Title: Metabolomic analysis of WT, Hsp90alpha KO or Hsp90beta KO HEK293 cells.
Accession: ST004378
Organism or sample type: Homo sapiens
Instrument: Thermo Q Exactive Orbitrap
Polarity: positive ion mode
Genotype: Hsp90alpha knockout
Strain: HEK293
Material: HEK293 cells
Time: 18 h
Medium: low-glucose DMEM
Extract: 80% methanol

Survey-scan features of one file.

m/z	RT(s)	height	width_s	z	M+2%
98.071	1169	2.6e5	6	-	-
123.079	1169	9.4e4	6	-	-
81.045	1169	9.1e4	6	-	-
83.060	1169	6.5e4	6	-	-
102.055	1169	6.4e4	6	-	-
98.071	1176	3.6e5	6	-	-
102.055	1176	1.4e5	6	-	-
84.081	1176	3.2e4	6	-	-
123.079	1178	1.5e5	4	1	8
102.128	1178	4.5e4	7	-	-
218.984	1179	4.2e4	19	-	-
140.002	1183	3.4e5	8	1	-
176.961	1183	7.3e4	12	-	-
158.012	1183	7.1e4	8	-	-
212.043	1183	5.9e4	22	-	-
223.075	1183	5.8e4	18	1	-
322.077	1183	5.0e4	10	1	-
137.082	1183	4.7e4	11	-	-
134.045	1183	4.1e4	10	-	-
124.024	1183	3.7e4	8	1	28
158.996	1183	3.5e4	8	-	-
132.077	1183	3.3e4	8	-	-
177.958	1183	3.2e4	8	-	-
428.037	1183	2.8e4	17	-	-
148.060	1186	2.4e5	20	1	-
100.063	1186	8.3e4	6	-	-
130.159	1186	7.6e4	8	-	-
82.053	1186	3.8e4	8	-	-
85.040	1186	3.7e4	14	-	-
199.001	1186	3.3e4	8	-	-
84.081	1186	3.3e4	8	-	-
241.049	1186	3.2e4	14	1	-
144.982	1187	3.3e4	15	-	-
175.119	1193	1.1e5	23	-	-
186.034	1193	8.3e4	16	-	-
212.095	1193	8.0e4	22	-	-
142.948	1193	6.4e4	15	-	-
308.091	1193	5.1e4	18	-	-
227.061	1193	3.1e4	7	-	-
114.091	1196	2.7e5	4	-	-
156.077	1197	4.0e5	8	1	13
96.055	1197	3.9e5	6	-	-
153.077	1197	3.7e5	8	1	17
125.071	1197	3.6e5	8	1	21
136.087	1197	3.4e5	8	1	22
130.159	1197	2.9e5	8	1	-
132.102	1197	2.8e5	8	1	-
180.159	1197	2.8e5	6	1	-
138.066	1197	2.7e5	8	-	-
95.060	1197	2.7e5	5	-	-
195.135	1197	2.2e5	8	-	-
164.118	1197	2.2e5	9	-	-
128.070	1197	2.1e5	8	-	-
391.284	1197	2.1e5	16	1	-
141.091	1197	1.9e5	8	-	-
170.096	1197	1.9e5	6	-	-
130.086	1197	1.9e5	8	-	-
120.056	1197	1.8e5	6	-	-
141.066	1197	1.8e5	5	-	-
140.058	1197	1.7e5	6	-	-
403.232	1197	1.7e5	16	-	-
137.094	1197	1.7e5	8	-	-
195.087	1197	1.7e5	8	-	-
112.050	1197	1.6e5	8	-	-
132.065	1197	1.5e5	6	-	-
171.149	1197	1.5e5	8	-	-
197.001	1197	1.4e5	20	-	-
199.169	1197	1.3e5	8	-	-
114.073	1197	1.3e5	4	-	-
143.107	1197	1.3e5	8	-	-
144.065	1197	1.3e5	8	-	-
127.111	1197	1.3e5	9	-	-
239.113	1197	1.2e5	8	-	-
197.103	1197	1.2e5	8	-	-
141.085	1197	1.2e5	6	-	-
74.153	1197	1.2e5	6	-	-
115.075	1197	1.1e5	11	-	-
165.077	1197	1.1e5	5	-	-
129.091	1197	1.1e5	8	-	-
127.050	1197	1.1e5	6	-	-
136.076	1197	1.0e5	8	-	-
71.060	1197	1.0e5	5	-	-
96.068	1197	1.0e5	5	-	-
139.050	1197	9.8e4	8	-	-
125.107	1197	9.7e4	8	-	-
238.129	1197	9.4e4	9	-	-
129.054	1197	8.8e4	8	-	-
169.085	1197	8.8e4	6	-	-
190.108	1197	8.1e4	6	-	-
113.060	1197	8.0e4	16	-	-
152.045	1197	7.8e4	6	-	-
162.014	1197	7.5e4	4	-	-
116.107	1197	7.4e4	8	-	-
71.086	1197	7.1e4	4	-	-
329.004	1197	7.1e4	9	-	-
150.079	1197	7.0e4	6	-	-
72.044	1197	7.0e4	5	-	-
142.122	1197	6.9e4	6	-	-
136.051	1197	6.9e4	16	-	-
221.103	1197	6.5e4	6	-	-
